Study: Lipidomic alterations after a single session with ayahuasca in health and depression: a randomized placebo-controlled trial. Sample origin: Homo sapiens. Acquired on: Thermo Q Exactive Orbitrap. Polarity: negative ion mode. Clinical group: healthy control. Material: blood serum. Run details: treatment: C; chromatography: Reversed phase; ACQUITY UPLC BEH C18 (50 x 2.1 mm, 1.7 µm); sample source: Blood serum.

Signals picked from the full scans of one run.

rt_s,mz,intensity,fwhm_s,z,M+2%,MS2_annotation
623,390.914,5.3e5,46,-,-,
625,232.979,9.6e5,46,-,-,
625,597.350,7.6e5,19,-,-,
625,187.010,5.6e5,104,-,-,
625,968.824,5.2e5,5,1,-,
625,154.947,4.3e6,51,-,-,
625,965.851,1.5e6,6,1,-,
625,675.291,6.9e5,22,1,-,
625,743.295,6.7e5,14,1,-,
625,765.287,6.3e5,12,1,54,
625,330.893,5.4e5,47,-,-,
625,418.913,5.3e5,39,-,-,
625,802.265,5.3e5,12,-,-,
625,941.806,5.2e5,6,-,-,
625,768.316,5.1e5,14,-,-,
625,293.891,5.1e5,33,-,-,
626,116.973,1.5e6,16,-,-,
626,374.895,1.3e6,48,-,-,
626,591.573,1.0e6,9,1,-,
626,336.910,6.9e5,43,-,-,
626,137.028,6.5e5,16,-,-,
626,360.977,5.7e5,24,-,-,
626,291.008,4.7e5,31,-,-,
626,490.873,4.7e5,31,-,-,
627,232.925,6.2e6,44,-,-,
627,414.887,8.2e5,46,-,-,
627,869.612,6.1e5,28,-,-,
627,659.371,4.9e5,14,-,-,
627,616.271,4.5e5,17,-,-,
627,451.292,7.0e6,45,1,8,
627,314.928,2.0e6,46,-,-,
627,284.991,1.3e6,48,-,-,
627,406.289,7.5e5,44,-,-,
628,202.987,4.2e6,117,-,-,
628,210.932,7.9e5,49,-,-,
628,234.922,7.2e5,38,-,-,
628,561.288,6.0e5,34,-,-,
628,544.287,4.8e5,31,-,-,
629,523.331,8.1e6,31,1,13,
629,477.326,3.3e6,31,1,-,
629,292.892,2.2e6,39,-,-,
629,310.902,2.0e6,37,-,-,
629,208.935,1.9e6,46,-,-,
629,658.374,9.6e5,18,-,-,
629,434.861,8.9e5,31,-,-,
629,615.271,7.5e5,19,-,-,
629,370.869,6.9e5,22,-,-,
630,660.346,8.9e5,15,1,-,
630,174.955,5.5e5,44,-,-,
630,155.947,4.8e5,45,-,-,
630,537.347,1.1e8,32,1,13,
630,540.322,1.7e7,40,1,13,
630,127.001,2.8e6,49,-,-,
630,300.010,1.2e6,111,-,-,
630,270.926,9.1e5,48,-,-,
630,474.854,5.3e5,42,-,-,
631,513.302,9.7e6,27,1,42,
631,236.992,2.6e6,57,1,-,
631,657.371,1.9e6,21,-,-,
631,286.912,1.4e6,38,-,-,
631,173.957,8.4e5,41,-,-,
631,543.230,5.6e5,26,-,-,
632,254.949,1.7e6,48,-,-,
632,633.327,9.2e5,12,1,51,
632,392.905,5.5e5,34,-,-,
632,598.351,4.7e5,17,-,-,
632,442.266,4.2e6,46,-,-,
632,352.929,2.2e6,52,-,-,
632,254.961,1.5e6,49,-,-,
632,218.999,6.8e5,63,-,-,
632,465.273,6.1e5,55,-,-,
632,543.321,5.9e5,16,-,-,
632,394.980,5.1e5,37,-,-,
633,591.318,2.5e6,30,1,-,
633,519.240,1.2e6,39,-,-,
633,400.999,7.6e5,49,-,-,
633,336.964,5.5e5,41,-,-,
634,366.994,8.2e5,43,-,-,
634,476.985,5.1e5,48,-,-,
634,441.263,1.6e7,49,-,-,
634,274.972,1.3e6,49,-,-,
634,381.374,6.3e5,21,-,-,
634,216.994,5.4e5,87,-,-,
634,141.011,4.7e5,28,-,-,
635,390.313,1.3e6,76,-,-,
635,412.896,7.8e5,41,-,-,
635,535.386,5.0e5,19,-,-,
636,143.021,6.7e5,72,-,-,
636,547.313,6.0e5,44,-,-,
637,819.596,8.2e5,39,-,-,
637,568.353,4.6e5,28,-,-,
637,220.996,2.1e6,92,-,-,
637,451.452,4.8e5,11,-,-,
638,443.260,6.2e6,49,1,-,
638,389.309,5.3e6,124,-,-,
638,223.020,3.3e6,110,-,-,
638,519.279,2.5e6,57,1,-,
638,565.378,2.5e6,28,1,-,
638,628.344,1.7e6,25,1,-,
638,748.333,9.4e5,27,-,-,
638,673.349,8.0e5,28,-,-,
638,521.237,6.1e5,35,-,-,
638,238.990,4.8e5,45,-,-,
638,693.338,4.5e5,16,-,-,
639,318.996,6.4e5,49,-,-,
640,217.014,5.9e5,32,-,-,
640,605.480,2.1e6,6,1,-,
640,396.931,1.2e6,46,-,-,
640,358.946,5.8e5,51,-,-,
641,687.364,1.1e7,23,1,25,
641,663.320,3.5e6,23,1,59,
641,690.338,3.5e6,23,1,26,
641,456.996,1.8e6,102,-,-,
641,723.287,7.0e5,26,1,73,
641,292.946,6.8e5,38,-,-,
641,509.353,5.7e5,15,-,-,
641,749.330,5.3e5,23,-,-,
642,627.342,3.5e6,25,-,-,
642,747.331,1.6e6,24,-,-,
642,741.336,1.3e6,25,1,28,
642,633.619,1.1e6,11,1,-,
642,434.932,8.2e5,52,-,-,
643,687.310,8.6e5,30,1,23,
643,216.992,6.4e5,171,-,-,
643,352.949,5.1e5,35,-,-,
644,465.468,6.4e5,13,-,-,
645,381.009,5.1e6,113,1,-,
645,137.028,8.2e5,21,-,-,
645,395.390,7.7e5,9,1,-,
645,837.327,6.5e5,18,1,54,
645,611.365,5.1e5,26,1,-,
646,873.303,5.0e5,18,1,97,
647,215.005,2.7e6,59,-,-,
647,299.081,2.1e6,98,-,-,
647,818.593,1.5e6,36,-,-,
647,353.014,8.8e5,120,-,-,
647,677.536,8.7e5,5,-,-,
647,239.060,7.8e5,86,-,-,
648,142.020,3.0e6,124,-,-,
648,463.013,1.8e6,106,-,-,
648,219.007,1.1e6,87,-,-,
648,250.982,6.4e5,49,-,-,
648,375.996,5.5e5,49,-,-,
648,217.014,5.4e5,25,-,-,
650,112.986,3.4e6,78,-,-,
650,545.016,6.0e5,83,-,-,
650,374.992,4.2e6,90,-,-,
650,217.039,9.8e5,93,-,-,
650,538.999,7.3e5,57,-,-,
652,627.521,6.3e5,4,-,-,
652,623.573,5.3e5,3,1,-,
652,299.006,1.2e7,141,-,-,
652,305.023,2.6e6,108,-,-,
652,387.026,1.0e6,98,-,-,
652,493.499,6.8e5,10,-,-,
652,409.405,6.4e5,14,-,-,
653,675.666,1.0e6,11,1,-,
654,679.552,7.2e5,6,-,-,
657,529.463,4.6e5,5,-,-,
657,124.991,5.0e6,33,-,-,
658,507.515,6.9e5,10,1,-,
658,379.252,6.5e5,51,-,-,
658,279.918,5.8e5,4,-,-,
659,655.552,7.4e5,6,1,-,
659,609.386,8.6e5,19,1,-,
659,949.856,4.5e5,7,-,-,
660,651.605,1.6e6,4,1,-,C40H79N2O4-
660,654.580,5.7e5,4,1,-,
660,950.859,5.0e5,4,-,-,
660,746.514,4.7e5,7,1,-,
661,199.046,5.3e5,90,-,-,
662,683.594,8.1e5,39,1,-,
662,423.421,7.1e5,8,-,-,
662,706.636,6.5e5,5,-,-,
663,717.714,8.7e5,9,1,-,
663,198.048,6.5e5,57,-,-,
664,351.221,4.6e5,49,-,-,
665,535.546,6.7e5,10,-,-,
665,451.452,4.5e5,25,-,-,
666,913.558,6.1e5,16,1,-,
666,1003.554,4.9e5,13,-,-,
667,549.562,7.9e5,10,1,-,
667,389.273,1.4e6,5,1,-,
668,832.546,1.5e6,14,-,-,
668,935.594,9.3e5,11,-,-,
668,773.598,8.0e5,5,1,-,
668,1041.529,7.0e5,12,1,-,
668,749.552,5.5e5,5,1,-,
668,760.763,4.6e5,7,-,-,
669,701.594,4.7e5,15,-,-,
670,794.571,8.9e5,12,1,-,
670,839.575,5.5e5,17,-,-,
670,854.593,7.8e6,14,1,8,
670,833.545,6.3e5,14,-,-,
670,936.596,6.0e5,13,-,-,
670,717.590,4.9e5,17,-,-,
671,137.028,9.4e5,77,-,-,
671,1003.607,4.5e5,14,1,-,
672,829.547,4.9e6,15,1,59,
672,856.562,3.3e6,17,1,32,
672,907.563,1.2e6,14,1,35,
672,853.591,1.2e7,15,-,-,
672,793.567,1.5e6,17,-,-,
672,979.560,7.7e5,7,1,77,
672,1039.529,7.7e5,15,1,-,
672,577.593,7.1e5,9,1,-,
672,759.760,6.7e5,9,-,-,
672,867.607,6.5e5,18,-,-,
672,141.021,5.9e5,9,-,-,
673,715.586,1.6e6,19,-,-,
673,198.052,6.9e5,88,-,-,
674,591.609,6.7e5,9,1,-,
675,895.638,8.7e5,14,-,-,
675,986.599,8.3e5,16,1,-,
675,841.590,4.9e5,17,-,-,
675,925.631,4.8e6,16,-,-,
675,865.607,1.0e6,17,-,-,
675,755.570,7.9e5,14,-,-,
675,858.618,6.9e5,12,-,-,
676,778.588,1.4e7,21,-,-,
676,929.604,1.3e6,17,1,22,
676,722.514,8.6e5,10,1,-,
676,763.601,5.4e5,19,-,-,
676,961.553,4.7e5,17,-,-,
677,197.049,1.2e7,130,-,-,C6H13O5S-
677,753.568,4.6e6,18,-,-,
677,901.586,1.8e6,16,-,-,
677,985.598,1.0e6,17,-,-,
677,849.632,4.8e5,12,-,-,
678,775.613,6.3e7,20,1,26,
678,926.633,4.1e6,16,1,-,
678,780.591,3.6e6,20,1,-,
678,903.585,1.3e6,14,1,-,
678,830.588,1.1e6,15,1,-,
678,716.588,9.2e5,18,-,-,
678,619.640,6.8e5,7,1,-,
678,896.640,5.4e5,13,1,-,
680,761.598,2.0e6,22,1,-,
680,928.600,1.5e6,15,-,-,
680,857.616,8.2e5,12,-,-,
680,748.529,7.3e5,12,1,-,
680,866.610,7.0e5,14,-,-,
680,751.569,9.1e6,18,1,-,
680,779.589,8.7e6,21,-,-,
680,778.617,3.8e6,17,-,-,
680,754.570,2.2e6,17,-,-,
680,803.645,1.7e6,19,1,28,
680,829.585,1.6e6,17,-,-,
680,902.588,1.4e6,15,-,-,
680,979.604,8.0e5,6,-,-,
680,799.554,4.9e5,17,-,-,
681,633.655,6.1e5,8,1,-,
683,136.991,9.5e5,127,-,-,
685,661.687,5.3e5,7,1,-,
686,675.702,5.4e5,9,1,-,
696,393.268,7.0e5,97,-,-,
697,421.300,9.3e5,99,-,-,
700,317.161,7.6e5,104,-,-,
700,389.182,4.7e5,87,-,-,
704,113.061,5.0e5,105,-,-,
706,345.156,5.1e5,104,-,-,
707,199.170,1.8e6,119,-,-,C12H23O2-
711,269.212,8.2e5,96,-,-,C16H29O3-
711,659.550,7.4e5,108,-,-,
711,333.156,4.6e5,90,-,-,
712,337.236,1.2e6,121,-,-,
712,415.234,6.0e5,68,-,-,
712,405.268,5.7e5,75,-,-,
713,255.233,1.4e7,121,-,-,
713,155.071,6.6e5,86,-,-,
714,259.155,6.1e5,101,-,-,
715,171.103,1.6e6,121,-,-,C9H15O3-
715,373.187,7.1e5,99,-,-,
715,185.118,5.3e5,100,-,-,
715,242.176,5.2e5,100,-,-,
716,339.290,1.0e6,82,-,-,
716,417.212,9.8e5,105,-,-,
716,273.135,8.3e5,109,-,-,
716,257.103,5.2e5,98,-,-,
716,298.247,4.6e5,69,-,-,
716,359.208,4.5e5,51,-,-,
717,365.267,1.5e6,140,-,-,
717,241.108,9.5e5,116,-,-,
717,431.229,5.4e5,80,-,-,
717,275.150,5.3e5,75,-,-,
717,411.348,5.0e5,51,-,-,
717,253.217,4.7e5,88,-,-,
718,359.171,6.6e5,80,-,-,
719,297.244,1.9e6,102,-,-,
719,213.150,1.7e6,102,-,-,
719,213.186,1.2e6,93,-,-,
719,401.218,6.0e5,97,-,-,
719,241.217,2.4e6,122,-,-,
719,375.203,5.2e5,91,-,-,
719,299.186,4.7e5,91,-,-,
720,192.139,6.8e5,87,-,-,
720,341.196,5.5e5,98,-,-,
721,283.264,1.8e7,114,-,-,
721,143.108,1.8e6,459,-,-,C8H15O2-
721,281.249,9.4e5,91,-,-,
721,297.280,6.1e5,91,-,-,
721,421.203,5.7e5,114,-,-,
721,387.203,5.5e5,85,-,-,
721,403.197,4.8e5,92,-,-,
722,299.259,3.0e6,112,-,-,
722,423.385,6.6e5,80,-,-,
722,126.987,5.9e5,81,-,-,
722,301.166,5.3e5,42,-,-,
722,407.187,1.0e6,126,-,-,
722,317.197,4.7e5,89,-,-,
723,269.249,1.6e6,98,1,-,
723,143.071,6.8e5,131,-,-,
724,227.202,2.9e6,106,1,-,C14H27O2-
724,381.338,7.9e5,98,-,-,
724,331.140,7.6e5,100,-,-,
724,241.145,6.5e5,104,-,-,
724,369.301,6.0e5,79,-,-,
724,686.569,5.2e5,90,-,-,
724,227.165,4.9e5,84,-,-,
724,305.161,4.8e5,70,-,-,
725,185.082,6.2e5,113,-,-,
725,329.161,6.2e5,109,-,-,
726,284.268,3.4e6,112,1,-,
726,256.236,2.4e6,114,-,-,
726,293.176,1.8e6,107,-,-,
726,129.056,1.0e6,153,-,-,C6H9O3-
726,315.145,7.8e5,112,-,-,
726,271.228,5.9e5,86,-,-,
726,339.327,4.8e5,88,-,-,
726,186.114,4.8e5,111,-,-,
727,243.124,7.4e5,109,-,-,
727,285.207,6.4e5,70,-,-,
727,243.160,5.3e5,93,-,-,
727,325.311,5.0e5,78,-,-,
727,361.187,4.6e5,68,-,-,
727,255.197,1.5e6,101,1,-,
728,185.155,7.8e5,114,-,-,
730,300.263,6.7e5,91,-,-,
730,271.119,6.0e5,102,-,-,
731,311.296,4.7e5,82,-,-,
732,331.176,5.9e5,74,-,-,
732,187.098,4.5e5,102,-,-,
734,226.145,6.0e5,95,-,-,
734,357.192,5.6e5,96,-,-,
734,363.203,4.7e5,49,-,-,
735,326.188,2.6e6,110,-,-,
735,217.108,6.3e5,96,-,-,
735,465.431,5.0e5,77,-,-,
735,229.144,4.9e5,58,-,-,
735,340.203,1.4e6,102,1,-,
735,298.157,1.0e6,105,-,-,
735,225.114,5.0e5,93,-,-,
737,312.172,2.6e6,109,-,-,
738,327.254,5.7e5,100,-,-,
740,283.192,6.1e5,97,-,-,
740,137.028,5.3e5,10,-,-,
741,327.180,8.1e5,111,-,-,
742,265.148,2.3e6,96,-,-,
744,325.184,1.4e7,114,-,-,C18H29O3S-
744,297.153,5.8e6,109,-,-,
744,393.171,1.2e6,117,1,-,
744,257.140,7.5e5,100,-,-,
744,379.155,6.0e5,106,-,-,
745,311.169,1.4e7,112,-,-,C17H27O3S-
745,339.200,7.1e6,112,-,-,
745,201.113,7.5e5,103,-,-,
745,299.150,7.6e5,103,-,-,
745,255.124,4.6e5,91,-,-,
747,185.028,1.8e6,107,-,-,C8H9O3S-
747,215.093,1.1e6,119,-,-,
747,313.165,9.9e5,107,-,-,
747,279.039,8.5e5,136,-,-,
747,199.098,7.9e5,96,-,-,C10H15O4-
748,178.124,5.4e5,85,-,-,
754,207.012,1.8e6,108,-,-,
754,139.007,1.4e6,109,-,-,C3H7O4S-
759,124.991,1.1e7,119,-,-,
759,112.986,5.0e6,119,-,-,
760,239.096,1.1e6,83,-,-,
766,279.918,6.6e5,8,-,-,
767,259.119,5.2e5,117,-,-,
770,365.137,5.2e5,54,-,-,
775,204.000,5.5e5,41,-,-,
775,129.019,7.5e5,50,-,-,
775,248.080,5.3e5,41,-,-,
777,209.949,1.4e7,17,1,13,
777,182.930,1.2e6,17,-,-,
779,198.908,5.7e5,19,-,-,
779,497.167,4.9e5,84,-,-,
780,184.927,6.3e5,13,-,-,
783,273.098,5.9e5,14,-,-,
783,171.889,5.2e5,16,-,-,
783,222.952,5.0e5,30,-,-,
783,483.310,1.1e6,31,1,-,
783,204.994,4.7e5,18,-,-,
784,225.927,9.9e5,20,-,-,
784,195.933,9.6e5,38,-,-,
785,168.914,8.4e5,27,-,-,
785,188.035,6.6e5,12,-,-,
785,144.045,6.1e5,122,-,-,
